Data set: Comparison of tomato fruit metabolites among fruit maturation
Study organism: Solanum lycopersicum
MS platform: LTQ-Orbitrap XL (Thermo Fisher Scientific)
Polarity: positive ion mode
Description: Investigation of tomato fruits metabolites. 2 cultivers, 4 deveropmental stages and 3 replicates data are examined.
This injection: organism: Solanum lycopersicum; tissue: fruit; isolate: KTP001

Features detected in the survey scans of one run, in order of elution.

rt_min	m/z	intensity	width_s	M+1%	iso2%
17.56	700.276	3.3e4	17	-	-
17.60	303.050	2.3e5	9	14	-
17.60	434.238	1.3e5	21	21	-
17.60	272.186	1.3e5	17	15	-
17.60	465.103	1.3e5	11	20	-
17.60	436.218	8.9e4	13	16	-
17.60	371.206	3.8e4	13	-	-
17.63	199.289	6.4e4	25	-	-
17.63	124.039	4.2e4	66	-	-
17.63	129.055	3.8e4	19	-	-
17.63	577.931	3.4e4	13	-	-
17.66	602.245	4.7e4	9	-	-
17.66	724.266	3.7e4	9	-	-
17.69	577.958	3.5e4	21	-	-
17.72	312.123	1.0e5	11	-	-
17.72	267.159	4.1e4	15	-	-
17.72	196.091	3.8e4	49	-	-
17.75	578.183	3.5e4	25	-	-
17.78	578.000	4.0e4	40	-	-
17.78	578.048	3.3e4	8	-	-
17.88	199.287	7.2e4	21	-	-
17.88	327.078	5.0e4	9	-	-
17.88	577.765	3.2e4	11	-	-
17.91	177.034	3.2e4	71	-	-
17.94	314.139	1.9e5	11	18	-
17.97	578.013	3.7e4	28	-	-
18.00	727.208	7.4e4	9	36	-
18.00	327.087	6.0e4	15	-	-
18.00	800.347	4.1e4	9	-	-
18.00	103.112	3.8e4	30	-	-
18.00	577.725	3.6e4	15	-	-
18.00	577.706	3.4e4	13	-	-
18.03	237.112	4.2e4	13	-	-
18.07	219.102	5.3e4	13	-	-
18.07	577.818	3.3e4	21	-	-
18.13	320.186	3.9e4	11	-	-
18.16	327.092	5.1e4	6	-	-
18.19	506.202	3.7e4	17	-	-
18.25	577.906	3.5e4	11	-	-
18.25	577.919	3.4e4	19	-	-
18.32	577.926	3.4e4	53	-	-
18.38	410.144	3.9e4	11	-	-
18.38	577.833	3.7e4	21	-	-
18.41	235.096	6.2e4	13	-	-
18.41	371.206	6.1e4	15	-	-
18.41	341.138	4.6e4	11	-	-
18.41	305.105	3.3e4	13	-	-
18.44	538.228	2.0e5	13	28	-
18.44	209.154	4.9e4	15	-	-
18.44	350.217	3.9e4	54	-	-
18.50	327.092	4.8e4	7	-	-
18.50	577.940	3.8e4	26	-	-
18.57	472.175	4.6e4	9	-	-
18.60	235.176	4.1e4	88	-	-
18.63	698.302	1.3e5	11	32	-
18.63	199.292	6.2e4	22	-	-
18.63	536.249	4.1e4	7	-	-
18.63	578.216	3.5e4	15	-	-
18.66	440.191	5.9e4	11	-	-
18.66	235.174	3.4e4	36	-	-
18.66	344.149	3.3e4	11	-	-
18.69	235.184	5.3e4	55	-	-
18.69	517.134	4.6e4	11	-	-
18.72	327.077	5.1e4	8	-	-
18.72	577.944	4.8e4	9	-	-
18.72	199.287	4.5e4	19	-	-
18.72	577.861	3.4e4	15	-	-
18.78	327.072	6.6e4	17	-	-
18.78	238.191	5.4e4	13	-	-
18.78	577.966	3.9e4	11	-	-
18.78	577.984	3.3e4	6	-	-
18.82	199.289	6.4e4	15	-	-
18.82	320.186	4.4e4	11	-	-
18.82	327.065	3.5e4	13	-	-
19.01	644.320	1.6e5	10	59	-
19.01	327.083	5.8e4	28	-	-
19.01	577.616	3.3e4	9	-	-
19.01	577.659	3.2e4	19	-	-
19.04	295.102	1.3e5	11	12	-
19.04	325.113	6.8e4	8	-	-
19.04	457.155	6.4e4	8	-	-
19.04	652.406	6.4e4	10	35	-
19.04	432.698	5.7e4	11	-	-
19.04	273.170	3.3e4	9	-	-
19.04	577.674	3.2e4	15	-	-
19.07	352.233	5.5e4	8	-	-
19.07	577.623	3.3e4	25	-	-
19.10	327.099	4.8e4	8	-	-
19.10	350.290	3.6e4	8	-	-
19.13	199.293	6.8e4	9	-	-
19.13	343.102	4.1e4	11	-	-
19.16	841.351	7.8e4	11	45	18
19.16	568.239	5.9e4	13	-	-
19.19	598.249	4.1e4	9	-	-
19.19	302.233	3.9e4	11	-	-
19.22	327.070	5.0e4	17	-	-
19.29	199.294	6.4e4	19	-	-
19.29	327.076	5.6e4	17	-	-
19.32	578.052	4.5e4	10	-	-
19.35	325.143	7.6e4	11	-	-
19.35	341.138	5.4e4	11	-	-
19.35	323.128	5.0e4	13	-	-
19.35	487.123	4.4e4	11	-	-
19.35	577.904	3.8e4	28	-	-
19.38	595.166	4.0e4	9	-	-
19.41	492.244	5.3e4	11	-	-
19.48	517.134	9.8e4	9	-	-
19.51	103.112	3.5e4	94	-	-
19.54	199.289	6.3e4	21	-	-
19.57	235.175	4.0e4	36	-	-
19.60	577.985	4.1e4	15	-	-
19.63	199.286	3.2e4	21	-	-
19.70	404.191	6.9e4	13	19	-
19.70	327.091	4.8e4	15	-	-
19.73	225.112	8.7e4	11	-	-
19.73	387.165	4.4e4	11	-	-
19.73	207.102	3.8e4	17	-	-
19.73	712.281	3.5e4	11	-	-
19.73	586.249	3.2e4	7	-	-
19.76	282.218	6.7e4	13	-	-
19.82	364.233	5.7e4	281	-	-
19.82	327.079	5.4e4	9	-	-
19.82	235.176	4.2e4	30	-	-
19.85	490.171	6.9e4	11	-	-
19.85	665.282	4.9e4	13	42	-
19.92	578.081	3.3e4	26	-	-
19.95	327.069	5.9e4	24	-	-
19.95	577.841	3.4e4	8	-	-
19.98	371.316	7.2e4	1028	-	-
20.04	695.292	1.4e5	11	42	-
20.04	677.282	8.5e4	11	47	-
20.04	178.036	3.6e4	39	-	-
20.07	679.297	2.6e5	9	35	-
20.07	814.459	8.5e4	9	41	-
20.07	199.294	5.6e4	8	-	-
20.07	295.102	5.5e4	11	-	-
20.10	325.113	4.1e4	9	-	-
20.10	102.093	3.2e4	13	-	-
20.14	610.395	3.9e4	11	-	-
20.17	577.881	3.8e4	13	-	-
20.17	577.897	3.5e4	38	-	-
20.20	577.961	4.0e4	13	-	-
20.23	327.066	5.4e4	25	-	-
20.23	388.175	3.7e4	9	-	-
20.26	235.177	4.7e4	19	-	-
20.26	578.013	3.4e4	21	-	-
20.29	209.117	3.7e4	17	-	-
20.32	578.106	3.7e4	8	-	-
20.36	235.184	5.8e4	60	-	-
20.36	327.075	5.7e4	30	-	-
20.36	577.903	4.1e4	24	-	-
20.39	457.207	7.8e4	13	-	-
20.39	290.142	5.2e4	11	-	-
20.39	840.423	3.2e4	9	-	-
20.42	330.134	4.7e4	13	-	-
20.45	577.673	3.6e4	19	-	-
20.51	536.249	3.5e4	9	-	-
20.54	550.228	5.8e4	15	28	-
20.54	199.295	5.6e4	7	-	-
20.57	235.186	4.3e4	8	-	-
20.57	577.772	3.4e4	22	-	-
20.63	327.079	5.7e4	26	-	-
20.63	577.829	3.5e4	13	-	-
20.70	592.384	4.0e4	11	-	-
20.73	538.218	1.2e5	13	27	-
20.73	199.292	7.3e4	39	-	-
20.73	327.068	4.6e4	30	-	-
20.73	577.876	3.7e4	19	-	-
20.76	163.039	4.8e4	12	-	-
20.76	695.292	4.8e4	13	30	-
20.76	578.029	4.4e4	13	-	-
20.76	702.261	3.2e4	13	-	-
20.79	327.062	4.9e4	13	-	-
20.79	672.265	3.5e4	13	-	-
20.83	295.102	1.6e5	13	-	-
20.83	643.312	1.5e5	10	72	-
20.83	457.155	6.9e4	13	-	-
20.83	650.390	5.4e4	11	46	-
20.83	199.287	4.1e4	19	-	-
20.83	1268.590	3.4e4	11	-	-
20.86	199.290	6.9e4	38	-	-
20.86	327.058	5.1e4	13	-	-
20.92	577.669	4.1e4	9	-	-
20.92	644.319	4.0e4	11	-	-
20.95	457.207	2.1e5	15	23	-
20.98	814.459	8.5e4	17	-	-
21.05	550.228	9.3e4	11	24	-
21.05	235.176	5.1e4	13	-	-
21.05	577.741	3.6e4	28	-	-
21.05	577.834	3.4e4	32	-	-
21.08	388.175	1.2e5	15	26	-
21.20	592.384	4.9e4	24	-	-
21.23	916.490	2.1e5	13	52	-
21.23	577.778	3.9e4	17	-	-
21.23	532.218	3.4e4	12	-	-
21.23	634.395	3.4e4	9	-	-
21.27	653.326	1.9e5	12	53	-
21.27	670.416	7.1e4	11	40	-
21.27	577.726	4.1e4	15	-	-
21.29	841.350	1.6e5	9	37	11
